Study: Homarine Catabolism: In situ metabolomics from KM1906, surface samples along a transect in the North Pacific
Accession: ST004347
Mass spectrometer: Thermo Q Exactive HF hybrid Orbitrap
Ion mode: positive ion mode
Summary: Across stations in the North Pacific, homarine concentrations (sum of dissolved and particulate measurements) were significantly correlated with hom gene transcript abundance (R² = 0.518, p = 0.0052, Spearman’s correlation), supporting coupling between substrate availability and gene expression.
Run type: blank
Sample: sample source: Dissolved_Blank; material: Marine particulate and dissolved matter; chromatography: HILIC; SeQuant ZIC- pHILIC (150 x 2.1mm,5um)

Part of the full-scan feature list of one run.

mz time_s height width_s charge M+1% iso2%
127.075 461 1.7e4 30 - - -
145.097 461 1.7e4 12 - - -
166.107 462 2.5e4 13 - - -
78.956 462 2.0e4 7 - - -
188.032 462 2.0e4 29 - - -
100.051 463 2.2e4 10 - - -
295.058 463 2.1e4 20 - - -
230.065 463 1.9e4 5 - - -
318.028 463 1.8e4 40 - - -
213.094 463 1.7e4 31 - - -
170.154 463 1.6e4 20 - - -
143.107 463 1.5e4 8 - - -
136.112 463 2.3e4 10 - - -
109.076 463 2.1e4 85 - - -
313.176 463 2.1e4 28 - - -
168.158 463 2.1e4 33 - - -
137.130 463 1.8e4 17 - - -
155.118 463 1.8e4 24 - - -
183.169 463 1.8e4 7 - - -
371.327 463 1.5e4 8 - - -
256.165 464 3.2e4 15 - - -
151.096 464 2.1e4 33 - - -
208.181 464 2.0e4 31 - - -
249.185 464 1.7e4 12 - - -
136.059 464 1.6e4 7 - - -
73.085 465 2.6e4 81 - - -
416.847 465 2.4e4 32 - - -
556.842 465 2.1e4 6 - - -
234.918 465 2.0e4 27 - - -
506.040 465 1.8e4 6 - - -
112.112 465 1.6e4 7 - - -
185.117 465 1.6e4 10 - - -
117.102 466 2.0e4 44 - - -
128.143 466 1.6e4 19 - - -
142.080 467 3.5e4 7 - - -
141.066 467 3.3e4 19 - - -
158.137 467 2.0e4 36 - - -
153.077 467 2.0e4 29 - - -
188.027 467 1.8e4 23 - - -
174.112 467 1.8e4 17 - - -
